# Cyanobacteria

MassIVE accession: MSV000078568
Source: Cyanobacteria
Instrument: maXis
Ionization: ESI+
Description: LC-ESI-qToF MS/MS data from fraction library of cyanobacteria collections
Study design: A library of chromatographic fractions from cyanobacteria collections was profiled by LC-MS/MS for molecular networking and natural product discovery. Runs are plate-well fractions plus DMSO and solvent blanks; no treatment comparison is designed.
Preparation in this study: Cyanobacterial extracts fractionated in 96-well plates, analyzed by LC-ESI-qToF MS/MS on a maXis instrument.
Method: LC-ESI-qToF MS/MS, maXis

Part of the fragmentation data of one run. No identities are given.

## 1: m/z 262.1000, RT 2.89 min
185.1120 [999]; 184.0331 [523]; 239.9616 [371]; 222.1069 [364]; 182.0559 [357]; 186.0883 [344]; 95.8561 [304]; 159.0850 [304]; 214.0130 [304]; 97.9682 [291]; 152.9522 [291]; 242.1711 [291]; 209.9878 [284]; 183.9838 [271]; 199.9808 [271]; 220.9308 [271]; 149.0586 [265]; 187.9983 [265]; 216.1350 [265]; 222.9917 [265]; 101.9479 [258]; 138.9898 [258]

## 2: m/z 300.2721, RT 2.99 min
223.9529 [999]; 147.0028 [874]; 263.7336 [796]; 219.0953 [749]; 247.1648 [749]; 140.1492 [702]; 263.1288 [702]; 209.1438 [640]; 212.9140 [640]; 180.9647 [609]; 69.0431 [593]; 130.1210 [578]; 240.9944 [578]; 261.1856 [578]; 298.1234 [578]; 78.9418 [546]; 220.1005 [546]; 257.2438 [515]; 162.9756 [453]

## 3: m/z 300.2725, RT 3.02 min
153.8397 [999]; 252.0860 [882]; 265.1180 [779]; 162.9705 [720]; 187.0336 [720]; 197.1119 [720]; 171.1312 [705]; 298.2097 [661]; 263.7328 [647]; 272.2463 [632]; 184.8840 [617]; 197.9819 [602]; 235.1652 [602]; 257.9756 [602]; 258.0652 [588]; 140.1416 [558]; 186.0821 [558]; 276.1981 [544]; 161.0845 [529]; 209.1468 [529]; 298.1273 [485]

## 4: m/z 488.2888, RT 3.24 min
413.2656 [999]; 452.2726 [432]; 470.2822 [356]; 252.1903 [329]; 324.1681 [243]; 432.2457 [234]; 414.2683 [221]; 404.4573 [212]; 415.2687 [212]; 379.9705 [207]; 203.1513 [203]; 453.2806 [198]; 259.1342 [194]; 288.1431 [194]; 272.9002 [189]; 248.0793 [184]; 316.1342 [184]; 271.9968 [176]; 485.2942 [176]; 261.0698 [171]; 426.2130 [171]; 485.8204 [171]

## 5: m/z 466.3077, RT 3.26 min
412.2850 [999]; 430.2945 [713]; 413.2875 [401]; 431.2991 [333]; 337.2540 [224]; 448.3058 [204]; 319.2413 [82]; 449.3062 [65]; 227.1426 [64]; 338.2574 [60]; 223.1492 [59]; 414.2886 [48]; 213.1662 [48]; 158.0811 [46]; 227.1791 [46]; 209.1347 [40]; 199.1457 [35]; 302.1718 [34]; 161.1319 [33]; 295.2415 [33]; 229.1554 [33]; 109.1017 [31]

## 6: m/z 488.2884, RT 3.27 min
486.2457 [999]; 413.2795 [874]; 431.2859 [613]; 218.9325 [579]; 278.1695 [511]; 315.2109 [511]; 389.0950 [511]; 485.7806 [511]; 212.1999 [500]; 261.1146 [488]; 301.0690 [477]; 314.1412 [454]; 486.2908 [454]; 486.2150 [443]; 471.2950 [409]; 485.9868 [409]; 470.2866 [397]; 415.2798 [318]; 414.2745 [284]

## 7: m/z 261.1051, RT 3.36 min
261.1083 [999]; 184.0282 [108]; 180.9445 [73]; 236.9860 [69]; 109.1048 [68]; 183.1341 [68]; 187.0741 [65]; 218.9794 [65]; 163.1470 [61]; 181.1216 [61]; 221.0873 [61]; 187.0496 [58]; 227.0638 [58]; 239.8872 [58]; 179.9655 [57]; 183.1045 [57]; 200.9188 [57]; 243.0419 [57]; 232.0726 [56]; 232.9163 [56]; 175.9578 [55]; 259.1286 [55]

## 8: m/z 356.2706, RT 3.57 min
212.2013 [999]; 213.2050 [214]; 156.1360 [189]; 128.1052 [124]; 336.2534 [113]; 142.1209 [105]; 354.2622 [99]; 198.1917 [86]; 318.0724 [79]; 261.1401 [72]; 149.0900 [69]; 91.0558 [68]; 325.2221 [68]; 159.0924 [66]; 156.0941 [61]; 356.2755 [60]; 141.1143 [58]; 148.1195 [58]; 164.1492 [58]; 335.0838 [58]; 150.0344 [57]; 317.0509 [57]

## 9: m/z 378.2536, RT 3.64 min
376.2442 [999]; 234.1822 [920]; 364.2409 [386]; 307.2119 [323]; 342.6538 [291]; 361.9926 [285]; 339.2100 [275]; 360.2112 [270]; 227.0403 [248]; 291.1749 [248]; 202.2022 [243]; 292.9027 [243]; 309.2712 [238]; 130.0824 [233]; 167.0718 [233]; 286.9383 [233]; 203.1117 [227]; 301.2213 [227]; 237.9527 [222]; 325.8942 [222]; 365.2490 [217]; 358.2082 [211]

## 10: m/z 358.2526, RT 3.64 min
212.2006 [999]; 213.2042 [206]; 156.1398 [161]; 356.2845 [125]; 181.1629 [92]; 129.0538 [89]; 157.1417 [86]; 128.1068 [69]; 142.1218 [66]; 163.1550 [55]; 96.0921 [51]; 79.9725 [47]; 256.1950 [46]; 283.2015 [46]; 180.0636 [42]; 201.1761 [42]; 326.2032 [41]; 180.1009 [39]; 281.2355 [39]; 174.1517 [38]; 158.0826 [37]; 174.0546 [37]

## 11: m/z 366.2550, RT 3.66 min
364.2459 [999]; 234.1837 [244]; 250.1523 [149]; 233.0107 [133]; 335.0547 [128]; 174.0963 [126]; 317.9553 [126]; 135.1219 [123]; 300.9031 [118]; 240.8891 [116]; 225.0739 [113]; 192.1415 [111]; 266.0291 [111]; 197.1312 [103]; 280.1913 [103]; 307.0312 [103]; 364.0056 [103]; 286.8873 [101]; 321.1039 [101]; 230.9614 [98]; 277.1644 [98]; 280.1680 [98]

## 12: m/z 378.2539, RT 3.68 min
376.2432 [999]; 236.9344 [265]; 299.0489 [230]; 234.1848 [213]; 331.1501 [195]; 185.1358 [191]; 215.1823 [182]; 243.9368 [182]; 272.0920 [182]; 311.1851 [182]; 318.9111 [182]; 98.0530 [178]; 233.1781 [178]; 363.8694 [169]; 299.1487 [165]; 301.2143 [165]; 354.0614 [161]; 375.2394 [161]; 151.1508 [156]; 297.8970 [152]; 351.2059 [152]; 307.2115 [148]

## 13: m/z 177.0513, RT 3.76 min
149.0235 [999]; 121.0280 [182]; 101.0024 [101]; 150.0285 [101]; 151.0088 [91]; 91.0596 [77]; 106.0702 [76]; 108.0202 [73]; 100.0894 [72]; 98.9675 [65]; 86.9124 [63]; 100.0745 [62]; 122.0296 [61]; 120.9869 [59]; 140.9630 [58]; 162.9718 [51]

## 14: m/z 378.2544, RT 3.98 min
376.2466 [999]; 234.1814 [241]; 235.1853 [172]; 344.2596 [111]; 192.0039 [89]; 327.2610 [80]; 343.9261 [75]; 159.0500 [73]; 218.1560 [73]; 326.2521 [73]; 187.1453 [71]; 293.1310 [70]; 354.8822 [70]; 120.9614 [68]; 165.0871 [66]; 273.1437 [64]; 329.8368 [64]; 337.1753 [64]; 234.8833 [63]; 305.1862 [63]; 306.2092 [63]; 347.2004 [63]

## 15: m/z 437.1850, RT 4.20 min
314.9325 [999]; 267.1770 [981]; 360.2667 [962]; 294.8923 [943]; 397.1421 [924]; 169.0755 [886]; 128.9545 [867]; 300.8900 [848]; 435.1939 [848]; 138.1326 [830]; 283.1549 [830]; 325.1152 [792]; 360.4193 [792]; 410.8431 [792]; 132.0375 [773]; 293.7007 [773]; 357.1959 [773]; 225.0715 [754]; 249.1089 [754]; 339.1996 [754]; 411.8564 [754]; 323.8747 [735]

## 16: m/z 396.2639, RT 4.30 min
394.2388 [999]; 378.2552 [297]; 135.0501 [268]; 234.1833 [257]; 185.0705 [245]; 283.1273 [245]; 317.8877 [245]; 342.2443 [240]; 394.3140 [240]; 380.2880 [234]; 393.2200 [228]; 353.0915 [223]; 342.0270 [211]; 352.9158 [206]; 308.1271 [200]

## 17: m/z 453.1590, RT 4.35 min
389.8968 [999]; 226.9503 [876]; 388.0322 [845]; 158.9672 [753]; 398.4041 [737]; 256.0007 [676]; 310.9360 [630]; 391.8879 [615]; 433.8238 [615]; 437.1882 [615]; 451.2110 [584]; 243.9338 [568]; 389.0287 [568]; 451.2871 [553]; 310.2450 [538]; 373.0807 [538]; 378.2529 [507]

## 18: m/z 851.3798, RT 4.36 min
437.1939 [999]; 438.1990 [257]; 439.1985 [81]; 630.1679 [61]; 582.7458 [60]; 765.3459 [49]; 755.1988 [45]; 668.8253 [44]; 738.7494 [44]; 135.0573 [43]; 758.4512 [43]; 187.8566 [41]; 319.9036 [41]; 160.0128 [40]; 435.2355 [40]; 718.2823 [40]; 639.7470 [39]; 437.2631 [38]; 276.1287 [37]; 713.1334 [37]; 760.4148 [37]; 808.0098 [30]

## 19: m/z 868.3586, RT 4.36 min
453.1664 [999]; 454.1715 [306]; 455.1659 [198]; 456.1629 [116]; 642.9730 [68]; 468.8191 [62]; 451.2025 [60]; 692.4662 [58]; 707.1506 [57]; 212.9111 [54]; 453.6537 [53]; 737.8084 [53]; 399.2944 [50]; 453.2590 [50]; 438.2042 [49]; 737.6895 [49]; 824.1957 [49]; 825.3046 [48]; 437.1861 [39]

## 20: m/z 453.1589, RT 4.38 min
451.3120 [999]; 312.0915 [917]; 238.8745 [819]; 319.0247 [803]; 354.8781 [786]; 364.0818 [770]; 450.8428 [737]; 366.2498 [704]; 239.0837 [688]; 376.9849 [688]; 276.9029 [671]; 339.1514 [671]; 213.1665 [655]; 313.9296 [655]; 334.0247 [655]; 385.0032 [639]; 378.0406 [622]; 385.1321 [622]; 435.2465 [622]; 207.8389 [589]; 294.8952 [573]; 308.9000 [573]

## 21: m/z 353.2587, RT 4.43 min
212.2012 [999]; 156.1385 [206]; 142.1221 [115]; 351.2655 [84]; 290.9133 [81]; 317.8846 [81]; 113.9793 [80]; 165.0928 [80]; 239.1638 [78]; 332.3899 [76]; 139.1142 [71]; 282.9167 [71]; 245.0758 [70]; 46.9811 [68]; 114.0898 [65]; 288.9206 [65]; 240.9863 [62]; 319.2487 [62]; 128.1060 [60]; 143.1241 [60]; 266.8546 [58]

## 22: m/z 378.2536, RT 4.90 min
376.2411 [999]; 338.9312 [563]; 303.1826 [452]; 310.8512 [444]; 266.1914 [436]; 269.0796 [404]; 293.2123 [396]; 147.9476 [333]; 341.2104 [333]; 158.9819 [325]; 167.0717 [325]; 375.2167 [325]; 184.8837 [317]; 223.8810 [317]; 280.9096 [317]; 358.3093 [317]; 243.9390 [309]; 291.2016 [301]; 304.9317 [301]; 235.1239 [293]; 298.0099 [293]; 171.9965 [285]

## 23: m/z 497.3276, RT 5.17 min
497.3334 [999]; 226.9500 [111]; 287.1452 [102]; 286.1430 [99]; 394.2438 [85]; 354.8073 [67]; 418.8794 [66]; 204.9454 [64]; 213.9288 [64]; 253.1586 [64]; 416.0514 [64]; 423.8785 [64]; 417.8884 [63]; 441.4769 [63]; 214.0802 [60]; 330.9150 [60]; 452.8742 [60]; 468.3410 [58]; 422.2410 [56]; 446.8502 [56]; 449.9732 [56]; 353.8183 [55]

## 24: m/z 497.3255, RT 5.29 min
286.1407 [999]; 287.1471 [278]; 495.3488 [168]; 226.9508 [118]; 464.0689 [110]; 288.1937 [96]; 361.3943 [96]; 315.8934 [94]; 405.1219 [91]; 494.3150 [91]; 119.0774 [89]; 356.8607 [87]; 269.2725 [85]; 400.4683 [85]; 446.8287 [85]; 234.1820 [79]; 295.1995 [79]; 165.0493 [77]; 358.9127 [77]; 392.8575 [77]; 166.1147 [75]; 286.9719 [75]

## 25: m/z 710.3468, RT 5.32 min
360.9362 [999]; 434.8227 [931]; 611.2893 [880]; 635.0877 [880]; 485.4337 [863]; 634.2103 [829]; 301.1655 [812]; 320.8649 [812]; 297.1378 [762]; 371.8969 [745]; 629.3726 [728]; 420.8792 [711]; 692.0146 [711]; 707.4722 [711]; 587.3085 [694]; 510.7825 [677]; 604.2433 [677]; 323.2223 [660]; 644.7444 [660]; 153.0874 [643]; 342.8595 [643]; 158.9658 [626]

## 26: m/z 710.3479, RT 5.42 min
498.2101 [999]; 611.2930 [461]; 499.2108 [357]; 593.2881 [301]; 496.2415 [264]; 284.0942 [237]; 314.1936 [204]; 135.0547 [187]; 128.9540 [184]; 677.6160 [184]; 683.3655 [167]; 500.2068 [164]; 291.1300 [160]; 358.9987 [160]; 435.0963 [160]; 397.1796 [157]; 401.1648 [157]; 445.2263 [154]; 450.7237 [150]; 592.3690 [150]; 164.1043 [147]; 561.3664 [140]

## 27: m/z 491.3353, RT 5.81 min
234.1816 [999]; 378.2662 [526]; 182.0749 [458]; 173.0792 [368]; 411.9126 [368]; 222.1308 [361]; 360.8613 [353]; 269.2270 [346]; 451.2914 [331]; 288.9187 [316]; 404.3694 [316]; 175.9530 [308]; 449.1882 [301]; 301.2007 [293]; 363.2396 [293]; 414.2751 [293]; 458.3027 [293]; 308.8898 [278]; 221.1500 [263]; 379.1680 [263]; 456.7920 [263]; 280.1531 [240]

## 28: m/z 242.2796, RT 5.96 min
160.9506 [999]; 201.1420 [782]; 163.9796 [766]; 168.8217 [733]; 163.1193 [699]; 163.0837 [683]; 113.1330 [666]; 140.1394 [650]; 177.0925 [650]; 224.9038 [650]; 101.0995 [616]; 191.0342 [599]; 199.8963 [599]; 198.1358 [583]; 162.9742 [566]

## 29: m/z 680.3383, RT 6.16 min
581.2811 [999]; 482.2135 [570]; 367.1570 [429]; 582.2878 [386]; 582.7824 [374]; 354.8436 [319]; 360.2425 [294]; 484.7843 [294]; 226.9466 [288]; 524.7712 [282]; 656.7103 [270]; 324.8628 [263]; 467.2331 [263]; 233.9013 [257]; 246.1451 [251]; 256.9561 [251]; 552.8023 [251]; 574.7526 [251]; 577.7914 [251]; 407.1946 [245]; 632.1110 [245]; 348.2459 [239]

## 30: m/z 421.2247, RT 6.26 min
321.1447 [999]; 388.9806 [762]; 376.9765 [544]; 159.1224 [514]; 383.1517 [504]; 218.9292 [495]; 290.1731 [475]; 289.2212 [445]; 343.1836 [445]; 320.1449 [435]; 384.1985 [435]; 304.2333 [425]; 361.2385 [415]; 137.1374 [396]; 346.8769 [396]; 374.8918 [396]; 221.0488 [386]; 322.1480 [386]; 356.8976 [386]; 288.9234 [376]; 409.2135 [376]; 226.9497 [366]

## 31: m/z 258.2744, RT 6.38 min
256.3018 [999]; 256.2627 [349]; 236.9476 [250]; 125.1048 [225]; 137.1282 [225]; 172.9950 [225]; 105.0742 [216]; 133.0981 [216]; 212.1389 [208]; 220.1798 [208]; 180.1167 [204]; 99.1141 [196]; 147.1256 [196]; 163.1455 [192]; 179.9698 [187]; 201.0939 [187]; 95.0917 [183]; 142.1565 [175]; 202.8561 [171]; 207.1792 [171]; 170.1170 [158]; 189.1543 [150]

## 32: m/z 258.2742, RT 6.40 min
256.2996 [999]; 240.2629 [380]; 109.9714 [293]; 188.9792 [274]; 194.0166 [250]; 109.1069 [245]; 218.0969 [245]; 256.2630 [245]; 124.0120 [235]; 204.1850 [235]; 212.1593 [231]; 189.1669 [216]; 234.9897 [216]; 101.9518 [207]; 199.0220 [192]; 256.0704 [192]; 207.1793 [182]; 218.9354 [182]; 255.9208 [182]; 166.9314 [178]; 123.0829 [173]

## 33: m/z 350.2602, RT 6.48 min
234.1842 [999]; 348.6621 [394]; 324.9131 [379]; 331.2217 [379]; 329.8322 [371]; 269.9745 [356]; 239.1663 [348]; 173.1336 [333]; 214.9278 [325]; 217.0690 [303]; 333.2678 [303]; 247.1234 [295]; 249.8499 [295]; 348.1791 [288]; 251.1288 [273]; 330.2736 [212]; 348.2896 [204]

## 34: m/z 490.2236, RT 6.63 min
442.1995 [999]; 288.9218 [786]; 244.9383 [550]; 371.1525 [528]; 326.9686 [516]; 444.2065 [516]; 414.1647 [505]; 258.9062 [483]; 159.0998 [471]; 408.2519 [471]; 438.3824 [471]; 424.1859 [460]; 457.8208 [449]; 279.1626 [426]; 316.1654 [426]; 414.0715 [426]; 419.2470 [415]; 447.7667 [404]; 229.0806 [393]; 345.9324 [393]; 383.1616 [393]

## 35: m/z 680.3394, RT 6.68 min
680.3484 [999]; 268.0971 [649]; 335.1231 [587]; 468.1964 [575]; 620.8768 [575]; 678.3738 [575]; 153.0699 [562]; 424.8278 [562]; 188.1369 [549]; 481.2364 [549]; 597.3255 [549]; 576.7723 [537]; 666.6368 [537]; 124.9866 [524]; 226.9505 [524]; 552.5445 [524]; 399.2133 [500]; 490.8282 [500]; 301.2097 [487]; 482.2936 [487]; 563.2569 [487]; 275.1000 [475]

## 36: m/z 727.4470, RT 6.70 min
332.8828 [999]; 245.1344 [814]; 610.7966 [814]; 224.9243 [796]; 314.0489 [796]; 128.1078 [777]; 220.9304 [740]; 618.7567 [740]; 366.6681 [721]; 331.1819 [703]; 489.9120 [703]; 650.5483 [684]; 636.4370 [647]; 724.3922 [629]; 641.3498 [573]; 725.4617 [500]

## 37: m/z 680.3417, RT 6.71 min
680.3497 [999]; 377.0923 [303]; 406.2835 [298]; 175.9575 [292]; 308.2002 [286]; 230.1180 [275]; 534.8776 [264]; 393.1131 [253]; 461.2167 [253]; 292.9019 [241]; 257.1158 [236]; 616.7977 [225]; 320.8788 [219]; 438.1904 [219]; 537.2324 [219]; 581.2892 [219]; 663.4347 [219]; 301.1514 [208]; 537.3524 [208]; 366.8549 [202]; 404.2401 [202]; 557.2993 [202]

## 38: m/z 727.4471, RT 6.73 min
316.3282 [999]; 640.3044 [886]; 363.1477 [838]; 371.1525 [757]; 438.8992 [709]; 360.2595 [677]; 381.1189 [660]; 271.1500 [628]; 659.0336 [628]; 133.0040 [596]; 379.2755 [596]; 418.2617 [596]; 533.0750 [596]; 450.1282 [580]; 709.7500 [580]; 641.3474 [564]; 723.5091 [532]; 725.4697 [403]

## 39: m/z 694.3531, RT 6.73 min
482.2153 [999]; 595.2994 [423]; 483.2171 [369]; 577.2865 [139]; 268.0943 [132]; 578.2864 [116]; 419.1835 [109]; 480.2515 [107]; 593.4402 [78]; 692.0195 [77]; 272.8668 [75]; 295.1580 [74]; 597.8557 [74]; 648.3525 [74]; 484.2209 [70]; 340.1046 [68]; 622.3491 [68]; 381.1740 [67]; 605.9026 [67]; 284.0825 [65]; 197.0975 [64]; 453.2076 [64]

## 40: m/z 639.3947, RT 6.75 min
301.1471 [999]; 226.9471 [699]; 637.8307 [649]; 331.8673 [599]; 155.0615 [587]; 554.2991 [587]; 441.2964 [550]; 506.8275 [500]; 288.9238 [474]; 303.2070 [474]; 402.8853 [474]; 594.4934 [474]; 636.4258 [474]; 216.0998 [462]; 287.1470 [462]; 358.2191 [462]; 218.0705 [437]; 375.2048 [437]; 437.1876 [437]; 360.2346 [400]

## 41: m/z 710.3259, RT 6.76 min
498.1890 [999]; 374.2267 [521]; 594.2585 [521]; 298.1097 [510]; 376.1814 [500]; 133.9814 [456]; 322.2392 [445]; 660.1129 [445]; 676.7592 [445]; 496.2105 [435]; 286.9178 [424]; 575.8374 [424]; 641.1465 [424]; 643.1286 [424]; 708.4642 [424]; 611.2687 [402]; 612.7717 [402]; 617.9014 [391]; 667.1423 [391]; 690.3719 [391]; 342.8745 [380]; 359.0106 [380]

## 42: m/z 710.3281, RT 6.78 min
611.2816 [999]; 496.2302 [817]; 193.0974 [750]; 594.2574 [670]; 498.1895 [647]; 524.7862 [568]; 515.8876 [556]; 566.7088 [533]; 569.2607 [522]; 226.9471 [511]; 469.1765 [511]; 345.1682 [500]; 340.1418 [488]; 434.8853 [466]; 593.2602 [466]; 636.8752 [466]; 639.3974 [454]; 170.1536 [443]; 411.2984 [443]; 496.2670 [443]; 373.8997 [431]; 590.7194 [431]

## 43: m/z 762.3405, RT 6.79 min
694.3658 [999]; 695.3707 [436]; 696.3666 [210]; 716.3529 [88]; 482.2084 [81]; 380.8398 [75]; 595.3002 [68]; 301.1693 [62]; 338.1003 [62]; 419.1909 [62]; 561.8721 [62]; 232.9379 [60]; 321.1245 [60]; 422.2159 [60]; 602.7770 [60]; 62.0865 [58]; 376.8883 [58]; 687.2693 [58]; 577.2878 [55]; 590.8209 [55]; 661.2438 [55]; 288.9292 [54]

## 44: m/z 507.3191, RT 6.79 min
155.0665 [999]; 311.0305 [816]; 357.0524 [799]; 226.9501 [766]; 196.0904 [733]; 355.6772 [733]; 224.0183 [716]; 486.1756 [716]; 177.9703 [666]; 486.3073 [649]; 371.1645 [633]; 381.1796 [616]; 125.0560 [600]; 423.1284 [583]; 505.3288 [533]; 288.9255 [400]

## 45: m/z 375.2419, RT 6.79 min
355.6698 [999]; 356.1725 [406]; 356.6710 [139]; 297.0916 [104]; 301.1485 [83]; 320.2595 [75]; 288.9104 [70]; 359.3313 [70]; 364.6783 [70]; 151.1875 [61]; 284.1198 [61]; 305.1615 [61]; 275.8805 [59]; 182.1499 [58]; 212.8964 [58]; 287.0999 [58]; 159.1578 [57]; 192.0699 [55]; 357.1821 [55]; 199.0671 [54]; 241.0790 [54]; 156.0072 [52]

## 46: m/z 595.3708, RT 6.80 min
199.0894 [999]; 323.1758 [539]; 47.9092 [460]; 194.9353 [442]; 469.2479 [442]; 239.1297 [424]; 262.1060 [407]; 319.1645 [398]; 259.1179 [389]; 445.1470 [380]; 348.1611 [371]; 171.0555 [362]; 437.3415 [362]; 464.7891 [353]; 571.8846 [345]; 186.0928 [336]; 522.5768 [336]; 224.1611 [318]; 256.9853 [318]; 427.9688 [318]; 510.2842 [318]; 306.1808 [309]

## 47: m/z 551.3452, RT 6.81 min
199.0922 [999]; 465.2405 [670]; 351.1832 [622]; 530.7894 [609]; 548.3572 [609]; 199.1147 [585]; 227.1239 [561]; 349.2612 [536]; 468.2626 [536]; 430.8848 [512]; 232.0941 [500]; 331.1751 [500]; 356.1801 [500]; 510.2250 [475]; 155.1011 [463]; 355.6695 [463]; 466.2510 [463]; 184.1025 [451]; 445.7435 [451]; 449.8077 [451]; 287.1418 [439]; 425.2023 [439]

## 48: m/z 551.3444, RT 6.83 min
465.2475 [999]; 186.0885 [787]; 344.1817 [764]; 199.0951 [599]; 226.9499 [588]; 243.1227 [588]; 156.1364 [564]; 182.1390 [552]; 271.1501 [529]; 537.2929 [529]; 287.1476 [517]; 434.8932 [505]; 548.2918 [505]; 155.0787 [482]; 549.5928 [482]; 200.0988 [470]; 273.1234 [470]; 425.2310 [470]; 117.9960 [458]; 412.1825 [458]; 127.0379 [447]; 136.0558 [447]

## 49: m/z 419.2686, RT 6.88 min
293.1364 [999]; 350.8913 [785]; 112.0496 [742]; 327.2066 [671]; 363.6603 [656]; 358.8259 [642]; 360.2146 [642]; 350.9558 [628]; 356.1578 [628]; 221.9348 [613]; 333.1645 [585]; 127.0335 [556]; 239.0252 [542]; 280.9048 [542]; 133.0845 [528]; 218.9149 [528]; 387.2520 [528]; 417.2591 [528]; 160.1310 [514]; 256.9280 [514]; 187.0280 [500]; 214.9049 [500]

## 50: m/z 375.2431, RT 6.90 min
356.1645 [999]; 355.6727 [798]; 228.0457 [373]; 370.7733 [343]; 267.1046 [335]; 373.1704 [305]; 283.0671 [298]; 219.0414 [283]; 301.1000 [276]; 355.2830 [268]; 356.6761 [261]

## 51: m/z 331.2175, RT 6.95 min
329.2343 [999]; 277.9336 [779]; 101.0614 [735]; 269.0567 [720]; 271.1862 [691]; 289.0725 [676]; 272.8965 [617]; 133.0844 [588]; 135.0501 [588]; 220.9398 [588]; 152.0770 [573]; 217.1279 [573]; 291.1947 [514]

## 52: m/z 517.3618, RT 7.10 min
517.3693 [999]; 226.9432 [139]; 120.0848 [96]; 514.3157 [96]; 461.1694 [90]; 448.3011 [89]; 111.0193 [87]; 311.9300 [87]; 514.3594 [85]; 507.2925 [81]; 350.0644 [78]; 456.8073 [78]; 264.9358 [74]; 277.1705 [74]; 211.2003 [71]; 296.8766 [71]; 350.8902 [71]; 276.1377 [69]; 386.8360 [69]; 294.9423 [65]; 303.1508 [65]; 429.2701 [65]

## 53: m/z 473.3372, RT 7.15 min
473.3427 [999]; 355.6761 [91]; 165.1024 [83]; 420.0376 [71]; 369.1568 [66]; 275.1957 [65]; 341.0002 [62]; 471.3502 [62]; 470.8146 [60]; 431.0366 [58]; 200.9805 [57]; 410.1677 [56]; 428.1901 [56]; 132.1192 [53]; 253.1131 [53]; 253.1448 [52]; 469.1490 [50]; 372.8447 [49]; 273.8964 [48]; 394.1867 [48]

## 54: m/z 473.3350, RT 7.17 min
471.2871 [999]; 471.3169 [971]; 373.2175 [788]; 453.3000 [760]; 313.2307 [732]; 387.2077 [675]; 291.1703 [648]; 451.1541 [633]; 442.7429 [591]; 351.0927 [577]; 147.0794 [535]; 255.0738 [535]; 276.0945 [535]; 336.1148 [535]; 471.3655 [535]; 186.1276 [521]; 320.8857 [521]; 194.9376 [507]; 404.0315 [507]; 424.8031 [507]; 444.9317 [507]; 350.8988 [492]

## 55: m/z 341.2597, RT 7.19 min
339.3509 [999]; 264.2236 [978]; 244.1382 [956]; 129.0580 [914]; 140.9675 [914]; 205.0359 [914]; 139.1139 [893]; 202.9919 [871]; 297.8893 [871]; 283.1638 [850]; 301.1400 [850]; 304.2783 [829]; 339.1909 [807]; 163.0681 [787]; 339.2937 [787]; 128.1055 [744]; 261.9123 [744]; 302.1330 [744]; 339.2461 [531]

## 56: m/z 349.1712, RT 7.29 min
347.2526 [999]; 299.9373 [652]; 217.7972 [554]; 163.1091 [543]; 277.7480 [521]; 313.0907 [521]; 197.2095 [511]; 333.2430 [500]; 338.8764 [500]; 224.0956 [489]; 326.9078 [489]; 331.2657 [478]; 253.0094 [445]; 321.9034 [445]; 137.0560 [435]; 303.2382 [435]; 235.1240 [413]; 304.2580 [413]; 307.0312 [413]; 195.1216 [402]; 295.0079 [402]; 319.0459 [402]

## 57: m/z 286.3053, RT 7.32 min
284.3307 [999]; 284.2934 [548]; 268.3019 [253]; 229.0989 [236]; 235.1270 [223]; 199.1652 [198]; 106.0804 [190]; 159.9697 [186]; 230.1076 [186]; 284.2605 [186]; 165.9915 [181]; 200.1757 [177]; 207.0990 [177]; 111.1181 [173]; 201.1080 [173]; 114.0663 [169]; 268.9588 [169]; 283.7808 [160]; 199.1989 [148]; 220.9327 [139]

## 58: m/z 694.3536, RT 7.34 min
577.2847 [999]; 226.9530 [958]; 482.2088 [925]; 595.3003 [647]; 444.8605 [442]; 424.8977 [401]; 483.2140 [401]; 538.6722 [393]; 381.2311 [385]; 552.7786 [385]; 402.9522 [368]; 415.2260 [368]; 374.1295 [360]; 421.1806 [360]; 129.1076 [352]; 142.1254 [352]; 364.1795 [352]; 371.1826 [352]; 435.0750 [352]; 135.0545 [344]; 268.0904 [344]; 317.1601 [344]

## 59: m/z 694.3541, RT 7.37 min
482.2111 [999]; 595.2967 [412]; 483.2161 [348]; 365.1556 [299]; 577.2916 [236]; 424.9018 [232]; 352.8928 [218]; 366.1497 [197]; 598.8773 [183]; 484.2145 [179]; 535.2916 [172]; 310.1352 [169]; 370.2795 [169]; 288.1793 [165]; 346.1652 [155]; 595.3561 [151]; 226.9492 [144]; 226.9795 [144]; 432.9190 [144]; 268.0940 [141]; 338.1066 [141]; 345.1735 [141]

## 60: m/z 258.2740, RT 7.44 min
256.2948 [999]; 256.2601 [884]; 234.0753 [836]; 256.1374 [770]; 189.9902 [754]; 190.9681 [737]; 166.1403 [720]; 186.9954 [720]; 204.9936 [672]; 125.1428 [655]; 197.0279 [655]; 95.0821 [639]; 144.0614 [639]; 224.2029 [639]; 196.8520 [622]; 229.1593 [622]; 133.0500 [606]; 243.1570 [606]; 149.0610 [573]; 188.0201 [573]; 234.9318 [573]

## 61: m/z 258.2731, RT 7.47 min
256.2925 [999]; 240.2744 [793]; 193.1169 [735]; 212.2146 [735]; 142.9719 [705]; 162.0561 [705]; 237.9803 [691]; 177.1324 [662]; 158.9621 [646]; 207.1710 [646]; 123.1139 [632]; 142.0191 [632]; 221.2210 [603]; 256.1568 [603]; 113.0590 [588]; 256.2586 [588]; 169.1893 [573]; 113.0971 [544]; 180.9942 [529]

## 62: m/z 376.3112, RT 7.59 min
266.1402 [999]; 156.1410 [812]; 212.2021 [812]; 220.9378 [779]; 145.9414 [745]; 235.1721 [728]; 297.1543 [677]; 277.2119 [660]; 337.0970 [660]; 299.1475 [643]; 337.1263 [643]; 338.3516 [643]; 144.0991 [627]; 357.9505 [627]; 174.9820 [609]; 347.0098 [609]; 339.8874 [592]; 374.2605 [592]; 374.2141 [423]

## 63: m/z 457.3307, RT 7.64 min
454.3318 [999]; 255.1668 [802]; 349.1699 [787]; 194.0916 [772]; 220.9456 [711]; 357.6920 [681]; 454.7773 [666]; 280.1815 [635]; 288.9247 [621]; 343.1621 [605]; 315.1792 [590]; 377.2631 [590]; 145.0497 [575]; 285.0498 [575]; 358.8259 [575]; 261.9483 [560]; 203.9662 [545]; 393.3072 [545]
